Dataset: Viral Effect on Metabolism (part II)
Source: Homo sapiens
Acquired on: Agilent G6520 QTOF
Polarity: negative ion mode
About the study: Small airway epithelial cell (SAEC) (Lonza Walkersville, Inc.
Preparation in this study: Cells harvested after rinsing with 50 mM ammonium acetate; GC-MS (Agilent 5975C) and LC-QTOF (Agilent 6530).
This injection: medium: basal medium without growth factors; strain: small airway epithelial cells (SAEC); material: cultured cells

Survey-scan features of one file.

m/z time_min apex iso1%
337.897 26.33 4.0e3 -
310.901 26.41 4.7e3 22
286.911 26.46 4.5e3 -
335.901 26.46 4.1e3 -
208.934 26.46 3.9e3 -
232.924 26.48 2.2e4 -
247.052 26.51 3.4e3 -
234.923 26.55 3.4e3 -
173.957 26.56 9.0e3 -
172.958 26.65 8.2e4 -
154.947 26.65 5.7e4 -
186.975 26.68 3.0e3 -
136.937 26.70 1.5e4 -
174.956 26.70 7.5e3 -
156.947 26.70 4.8e3 -
155.947 26.73 6.3e3 -
599.378 26.73 3.0e3 -
210.917 26.75 2.7e3 -
275.220 26.76 1.8e4 17
450.314 26.76 3.1e3 -
230.989 26.76 3.1e3 -
315.253 26.78 3.7e3 -
407.280 26.80 2.1e4 -
607.383 26.81 4.6e3 -
459.310 26.81 4.2e3 -
391.249 26.81 2.7e3 -
433.295 26.83 3.1e4 31
449.290 26.83 5.4e3 -
447.274 26.83 4.8e3 -
365.230 26.83 3.0e3 -
581.368 26.85 9.6e3 -
280.983 26.85 7.3e3 -
235.182 26.85 6.6e3 -
408.281 26.85 5.7e3 -
591.335 26.85 3.6e3 60
435.285 26.86 4.8e3 -
318.262 26.86 3.1e3 -
364.238 26.86 2.9e3 -
330.984 26.88 7.6e3 -
390.254 26.88 6.9e3 -
473.283 26.88 3.4e3 -
394.975 26.90 4.8e3 -
444.971 26.90 3.7e3 -
253.069 26.90 2.7e3 -
476.335 26.91 5.1e3 -
380.976 26.91 4.7e3 -
609.350 26.91 4.1e3 -
583.341 26.91 2.7e3 -
285.047 26.93 7.1e3 -
271.029 26.93 3.0e3 -
416.269 26.95 5.1e3 -
594.963 26.95 2.9e3 -
544.964 26.95 2.8e3 -
582.370 26.96 3.7e3 -
644.958 26.96 2.8e3 -
281.249 26.98 7.5e3 20
253.021 27.00 7.4e3 -
265.148 27.01 1.9e4 16
176.045 27.01 1.5e4 -
227.202 27.01 5.2e3 17
463.294 27.03 3.2e3 -
248.973 27.06 6.0e4 -
312.987 27.06 3.0e3 -
175.043 27.16 1.3e5 -
174.059 27.26 3.5e3 -
177.042 27.35 6.5e3 -
209.069 27.60 3.1e3 -
325.019 27.75 4.5e3 -
1033.988 28.30 1.1e4 23
1176.234 28.30 4.8e3 39
249.026 28.55 5.8e3 -
286.912 28.86 3.1e3 26
249.029 28.91 5.4e3 -
208.935 29.33 3.1e3 -
249.030 29.75 6.2e3 10
330.983 30.00 3.5e3 -
209.069 30.01 3.5e3 -
230.989 30.31 3.1e3 -
249.027 30.56 6.2e3 13
227.201 30.58 3.3e3 -
249.023 31.20 5.9e3 -
253.072 31.38 2.7e3 -
230.990 31.40 2.9e3 -
207.069 31.84 5.6e4 -
208.071 32.04 8.5e3 -
171.138 32.16 2.8e3 -
249.029 32.18 6.1e3 -
249.025 32.28 6.0e3 -
249.027 32.56 6.1e3 -
59.015 32.91 4.0e3 -
249.029 33.04 6.4e3 -
230.991 33.19 2.8e3 -
982.992 33.71 3.1e4 18
967.999 33.71 6.0e3 -
955.972 33.71 5.7e3 22
274.053 33.79 3.1e3 -
193.054 34.03 6.6e3 -
285.099 34.08 9.6e3 -
247.047 34.13 1.1e4 -
249.026 34.19 6.4e3 -
